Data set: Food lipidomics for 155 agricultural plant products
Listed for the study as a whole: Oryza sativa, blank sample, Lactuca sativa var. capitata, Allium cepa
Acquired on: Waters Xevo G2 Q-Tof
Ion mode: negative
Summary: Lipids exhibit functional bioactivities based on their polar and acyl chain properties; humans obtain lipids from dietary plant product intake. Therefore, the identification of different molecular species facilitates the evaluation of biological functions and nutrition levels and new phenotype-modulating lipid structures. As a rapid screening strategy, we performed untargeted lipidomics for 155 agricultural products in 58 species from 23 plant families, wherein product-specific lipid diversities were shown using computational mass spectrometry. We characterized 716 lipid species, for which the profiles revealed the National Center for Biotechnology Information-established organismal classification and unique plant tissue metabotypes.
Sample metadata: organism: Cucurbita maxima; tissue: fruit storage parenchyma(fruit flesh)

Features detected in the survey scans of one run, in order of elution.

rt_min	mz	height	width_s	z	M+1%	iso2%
13.25	189.858	2.3e2	2	-	-	-
13.26	137.010	2.7e2	1	-	-	-
13.26	123.061	2.3e2	1	-	-	-
13.26	278.740	2.2e2	3	-	-	-
13.27	324.714	2.2e2	1	-	-	-
13.27	670.462	3.0e2	2	-	-	-
13.29	160.843	3.4e2	2	-	-	-
13.29	671.466	2.2e2	2	-	-	-
13.29	136.864	3.6e2	1	-	-	-
13.30	106.042	3.0e2	2	-	-	-
13.31	320.715	5.1e2	2	-	-	-
13.31	162.835	3.5e2	3	-	-	-
13.31	174.957	5.8e2	4	-	-	-
13.31	228.980	3.1e2	4	-	-	-
13.32	168.904	3.3e2	3	-	-	-
13.32	278.745	2.2e2	3	-	-	-
13.33	276.737	4.8e2	2	-	-	-
13.33	184.918	2.6e2	5	-	-	-
13.34	219.850	2.1e2	3	-	-	-
13.34	210.953	4.7e2	6	-	-	-
13.34	276.740	3.6e2	4	-	-	-
13.34	203.940	3.0e2	3	-	-	-
13.35	252.997	4.6e2	1	-	-	-
13.35	669.450	3.8e2	3	-	-	-
13.35	320.710	3.6e2	2	-	-	-
13.35	144.883	3.1e2	2	-	-	-
13.35	669.436	5.4e2	4	-	-	-
13.35	162.840	5.1e2	2	-	-	-
13.36	136.862	4.8e2	6	-	-	-
13.36	232.765	4.7e2	3	-	-	-
13.37	205.937	3.6e2	2	-	-	-
13.37	187.858	3.5e2	2	-	-	-
13.37	230.768	3.2e2	2	-	-	-
13.37	160.843	3.9e2	1	-	-	-
13.37	168.905	3.5e2	2	-	-	-
13.37	178.978	2.3e2	1	-	-	-
13.38	102.944	2.6e2	2	-	-	-
13.38	278.742	3.6e2	2	-	-	-
13.39	174.951	6.2e2	2	-	-	-
13.39	184.921	4.3e2	3	-	-	-
13.40	187.863	2.9e2	2	-	-	-
13.40	322.716	2.9e2	5	-	-	-
13.40	691.431	2.6e2	2	-	-	-
13.40	160.842	3.8e2	3	-	-	-
13.40	324.711	2.6e2	2	-	-	-
13.40	280.826	2.2e2	2	-	-	-
13.41	180.843	5.0e2	1	-	-	-
13.41	669.451	3.1e2	2	-	-	-
13.41	671.466	2.2e2	2	-	-	-
13.42	210.948	6.1e2	4	-	-	-
13.42	142.884	2.5e2	3	-	-	-
13.43	236.757	2.2e2	3	-	-	-
13.44	320.713	7.0e2	2	-	-	-
13.44	322.714	3.5e2	2	-	-	-
13.44	203.937	6.6e2	1	-	-	-
13.45	166.908	3.2e2	6	-	-	-
13.45	252.993	3.3e2	3	-	-	-
13.45	106.042	3.0e2	3	-	-	-
13.46	136.861	6.1e2	4	-	-	-
13.46	232.767	4.9e2	2	-	-	-
13.46	278.737	3.7e2	6	-	-	-
13.46	322.709	2.4e2	2	-	-	-
13.47	228.978	4.5e2	4	-	-	-
13.47	234.762	6.2e2	2	-	-	-
13.47	180.841	6.2e2	3	-	-	-
13.48	174.957	2.5e2	3	-	-	-
13.49	144.881	3.2e2	4	-	-	-
13.49	150.067	2.2e2	2	-	-	-
13.49	160.839	4.7e2	1	-	-	-
13.49	178.980	2.8e2	2	-	-	-
13.49	341.050	2.4e2	3	-	-	-
13.49	107.028	3.0e2	2	-	-	-
13.50	180.838	5.1e2	2	-	-	-
13.50	171.956	2.4e2	3	-	-	-
13.50	669.450	3.4e2	5	1	48	-
13.51	174.952	3.2e2	2	-	-	-
13.51	219.844	2.2e2	2	-	-	-
13.51	232.762	6.2e2	2	-	-	-
13.51	228.982	4.6e2	2	-	-	-
13.51	168.907	4.1e2	4	-	-	-
13.51	160.844	2.4e2	2	-	-	-
13.51	146.939	2.3e2	2	-	-	-
13.52	210.953	4.8e2	4	-	-	-
13.52	225.794	2.2e2	2	-	-	-
13.52	210.949	5.9e2	7	-	-	-
13.52	203.938	5.1e2	2	-	-	-
13.52	320.717	2.9e2	6	-	-	-
13.53	670.445	6.7e2	2	-	-	-
13.53	276.741	5.4e2	6	-	-	-
13.55	174.958	3.1e2	1	-	-	-
13.56	669.458	4.3e2	2	-	-	-
13.56	230.767	3.7e2	2	-	-	-
13.56	236.759	2.8e2	3	-	-	-
13.56	178.978	2.3e2	3	-	-	-
13.56	322.713	3.9e2	2	-	-	-
13.58	234.760	5.3e2	6	-	-	-
13.58	123.899	2.5e2	2	-	-	-
13.59	669.455	4.0e2	2	-	-	-
13.59	216.960	3.0e2	1	-	-	-
13.59	228.978	4.0e2	2	-	-	-
